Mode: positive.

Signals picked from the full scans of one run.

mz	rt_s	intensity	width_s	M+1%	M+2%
243.044	141	7.9e3	2	-	-
284.071	141	7.7e3	1	-	-
498.064	141	7.6e3	3	-	-
302.080	141	5.8e3	2	-	-
498.264	141	5.6e3	3	-	-
145.085	141	5.4e3	1	-	-
631.813	141	4.1e3	3	-	-
160.075	141	3.8e3	2	-	-
389.203	141	3.7e3	3	-	-
273.071	141	3.4e3	2	-	-
442.991	141	3.4e3	3	-	-
193.519	141	3.3e3	3	-	-
290.056	141	3.2e3	2	-	-
341.013	141	3.2e3	2	-	-
365.181	141	3.1e3	3	48	-
443.247	141	2.8e3	3	-	-
498.464	141	2.8e3	3	-	-
631.563	141	2.8e3	3	92	-
311.030	141	2.7e3	2	-	-
586.296	141	2.6e3	3	-	-
375.035	141	2.5e3	2	-	-
639.329	141	3.2e3	4	-	-
505.653	141	3.1e3	2	-	-
829.092	141	2.9e3	3	130	-
720.401	141	2.7e3	2	-	-
548.774	141	1.2e4	2	63	-
567.747	141	3.2e3	2	-	-
366.184	142	2.0e4	2	56	-
590.314	142	1.1e4	3	-	-
590.063	142	7.4e3	2	79	-
439.241	142	5.7e3	2	76	-
378.832	142	4.6e3	2	59	-
654.339	142	4.0e3	3	-	-
472.450	142	3.7e3	2	-	-
654.090	142	3.4e3	3	94	-
708.110	142	3.2e3	3	131	-
590.812	142	3.2e3	3	-	-
472.252	142	2.8e3	3	-	-
376.173	142	2.6e3	3	-	-
708.361	142	5.0e3	2	-	-
639.836	142	4.1e3	3	78	-
566.891	142	3.9e3	2	-	-
567.090	142	3.3e3	2	-	-
566.688	142	2.8e3	2	-	-
567.293	142	2.4e3	2	-	-
523.674	142	2.3e3	3	-	-
531.216	142	4.0e3	2	-	-
186.037	142	2.7e3	5	-	-
378.638	142	2.6e3	2	-	-
512.270	142	2.3e3	2	-	-
386.628	143	1.9e4	2	33	-
405.603	143	4.0e3	2	33	-
120.043	143	3.1e3	1	-	-
640.079	143	2.9e3	3	40	-
367.654	143	2.6e3	2	-	-
302.197	143	2.4e3	2	-	-
633.334	143	1.0e4	2	102	-
441.332	143	8.9e3	2	-	-
221.169	143	6.2e3	2	-	-
484.990	143	3.6e3	3	-	-
176.553	143	3.2e3	29	-	-
645.986	143	2.8e3	3	100	-
258.133	143	2.8e3	2	-	-
475.254	143	1.2e4	2	55	-
475.504	143	1.2e4	2	-	-
658.838	143	4.4e3	4	67	-
114.091	143	3.7e3	2	-	-
145.001	143	2.9e3	8	-	-
485.241	143	2.8e3	2	-	-
466.254	143	2.4e3	2	63	-
281.113	143	1.5e4	2	-	-
534.291	143	7.8e3	2	87	-
532.779	143	7.7e3	2	-	-
532.530	143	6.1e3	2	74	-
682.041	143	4.9e3	2	127	-
401.219	143	4.2e3	2	-	-
709.704	143	3.4e3	2	109	-
360.852	143	3.0e3	3	50	-
718.040	143	2.6e3	2	131	-
332.184	143	2.4e3	4	-	-
400.970	144	4.8e3	2	55	-
509.605	144	3.6e3	2	86	-
437.261	144	1.5e4	2	38	-
692.045	144	5.3e3	2	118	-
590.979	144	3.2e3	3	60	-
448.252	144	2.8e3	2	49	-
564.792	144	4.5e3	2	54	-
565.042	144	4.0e3	2	-	-
443.237	144	2.9e3	3	60	-
443.493	144	2.9e3	3	-	-
521.283	144	2.4e3	2	-	-
590.051	145	6.3e3	3	78	-
488.728	145	3.8e3	2	53	-
277.127	145	3.6e3	2	-	-
590.806	145	2.8e3	3	-	-
599.788	145	2.7e3	2	-	-
186.033	145	2.6e3	2	-	-
500.767	145	2.4e3	3	-	-
412.559	145	2.4e3	5	-	-
472.925	145	4.3e3	2	91	-
176.556	145	3.0e3	3	-	-
241.995	145	2.6e3	5	-	-
522.780	145	2.4e3	2	51	-
786.730	145	2.4e3	3	88	-
261.143	145	6.7e3	2	-	-
547.622	146	1.2e4	2	78	-
390.185	146	4.8e3	2	-	-
384.771	146	4.6e3	2	43	-
271.916	146	3.3e3	3	-	-
676.339	146	2.4e3	2	50	-
718.307	146	7.2e3	2	30	14
378.629	146	5.8e3	2	36	-
558.037	146	3.8e3	2	63	-
362.188	146	3.0e3	3	-	-
560.267	146	2.4e3	3	86	-
820.927	146	2.4e3	2	41	-
487.257	146	2.3e3	3	53	-
283.175	146	1.8e4	2	12	-
558.284	146	4.2e3	3	39	-
462.233	146	3.5e3	3	-	-
461.984	146	3.0e3	2	64	-
300.198	146	2.8e3	2	-	-
321.130	146	2.7e3	2	-	-
533.664	146	2.4e3	2	-	-
533.866	147	3.8e3	2	-	-
667.078	147	3.1e3	2	43	-
441.498	147	3.1e3	1	-	-
667.331	147	2.7e3	2	-	-
534.066	147	2.4e3	2	-	-
529.790	147	1.6e4	2	64	-
362.636	147	1.1e4	2	33	-
504.935	147	5.9e3	3	83	-
381.610	147	4.1e3	2	32	-
441.746	147	3.0e3	3	-	-
220.132	147	1.4e4	2	11	-
155.153	147	1.0e4	2	11	-
257.975	147	9.3e3	3	-	-
274.965	148	3.8e3	19	-	-
256.954	148	2.3e3	10	-	-
257.979	148	9.8e3	2	-	-
418.197	148	4.7e3	2	42	-
439.242	148	2.3e3	2	-	-
434.875	148	3.4e3	2	67	-
548.284	149	5.0e3	3	57	-
651.808	149	2.7e3	2	82	-
491.756	149	2.6e3	3	47	-
470.722	149	7.5e3	2	58	-
437.728	149	5.3e3	3	60	-
199.188	149	3.2e3	128	-	-
258.130	149	2.8e3	15	-	-
458.551	149	5.3e3	2	68	-
322.083	149	4.2e3	2	26	-
236.073	149	3.5e3	4	-	-
282.907	149	3.2e3	5	-	-
506.239	149	3.0e3	2	89	-
424.897	149	6.7e3	2	65	-
679.356	149	4.0e3	2	41	-
236.070	149	3.2e3	2	-	-
241.995	149	2.7e3	3	-	-
384.772	150	1.2e4	2	42	-
477.560	150	6.0e3	2	78	-
505.598	150	3.8e3	3	-	-
768.538	150	2.8e3	2	36	-
426.134	150	2.8e3	2	-	-
520.242	150	8.2e3	3	75	-
760.884	150	8.0e3	3	75	-
279.092	150	6.1e3	26	-	-
174.021	150	5.1e3	1	-	-
779.856	150	3.9e3	3	76	-
771.875	150	2.6e3	3	79	-
257.184	150	2.6e3	2	-	-
151.035	151	7.1e3	62	-	-
88.022	151	6.9e3	1	-	-
280.097	151	5.6e3	1	-	-
100.113	151	5.4e3	1	-	-
229.143	151	2.7e3	7	-	-
344.180	151	3.8e3	2	-	-
364.186	151	3.4e3	3	-	-
271.916	151	3.3e3	6	-	-
129.979	151	3.1e3	17	-	-
585.376	152	8.5e3	3	28	-
293.190	152	2.8e3	2	-	-
362.758	152	2.6e3	2	36	-
120.080	152	9.1e3	2	-	-
517.909	152	4.6e3	2	75	-
180.101	152	4.0e3	2	-	-
390.691	152	3.1e3	2	35	-
765.368	152	1.7e4	2	83	-
523.234	152	1.4e4	2	79	-
392.677	152	9.4e3	2	42	-
392.928	152	8.5e3	2	-	-
784.352	152	4.4e3	2	-	-
535.883	152	3.8e3	2	71	-
784.843	152	3.4e3	2	-	-
396.874	153	4.4e3	3	59	-
295.127	153	3.6e3	2	-	-
776.358	153	2.5e3	2	86	-
820.900	153	3.0e3	2	96	-
588.778	153	3.0e3	2	-	-
560.253	153	2.7e3	2	95	-
